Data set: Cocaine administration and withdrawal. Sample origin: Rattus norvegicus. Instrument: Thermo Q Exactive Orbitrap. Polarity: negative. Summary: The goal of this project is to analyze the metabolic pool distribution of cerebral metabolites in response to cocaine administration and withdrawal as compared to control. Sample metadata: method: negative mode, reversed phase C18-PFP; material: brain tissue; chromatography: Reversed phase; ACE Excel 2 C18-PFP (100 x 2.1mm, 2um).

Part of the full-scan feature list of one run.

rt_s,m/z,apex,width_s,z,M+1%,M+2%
331,511.4,1.1e4,2,-,-,-
331,855.5,9.6e3,3,-,-,-
331,732.5,8.5e3,3,-,-,-
331,577.9,4.8e4,3,-,-,-
331,910.6,4.6e4,1,-,-,-
331,923.5,4.2e4,1,1,78,-
331,537.6,4.1e4,3,-,-,-
331,686.1,3.4e4,8,1,48,-
331,945.3,3.3e4,2,1,66,-
331,517.5,3.2e4,6,-,-,-
331,508.3,2.9e4,2,1,47,-
331,683.1,2.8e4,3,-,-,-
331,609.1,2.8e4,2,-,-,-
331,398.4,2.3e4,4,-,-,-
331,850.6,2.1e4,3,-,-,-
331,367.2,2.0e4,2,-,-,-
331,762.4,1.9e4,2,-,-,-
331,955.7,1.8e4,5,-,-,-
331,157.1,1.6e4,4,-,-,-
331,711.1,1.4e4,5,-,-,-
331,968.2,1.3e4,1,-,-,-
331,756.8,1.2e4,3,-,-,-
331,250.3,9.7e3,3,-,-,-
331,461.5,7.3e3,3,-,-,-
331,926.6,3.6e4,2,-,-,-
331,915.1,2.7e4,3,-,-,-
331,951.6,2.5e4,2,1,69,-
331,515.7,2.3e4,1,-,-,-
331,603.6,1.9e4,3,-,-,-
331,971.2,1.9e4,2,1,73,-
331,712.2,1.7e4,3,-,-,-
331,405.2,1.4e4,5,-,-,-
331,609.8,1.3e4,1,-,-,-
331,880.7,9.1e3,2,-,-,-
331,679.3,8.9e3,3,-,-,-
331,235.2,8.6e3,3,-,-,-
331,907.4,8.6e3,3,-,-,-
331,228.3,8.3e3,3,-,-,-
332,832.6,5.1e4,6,-,-,-
332,878.3,5.1e4,5,-,-,-
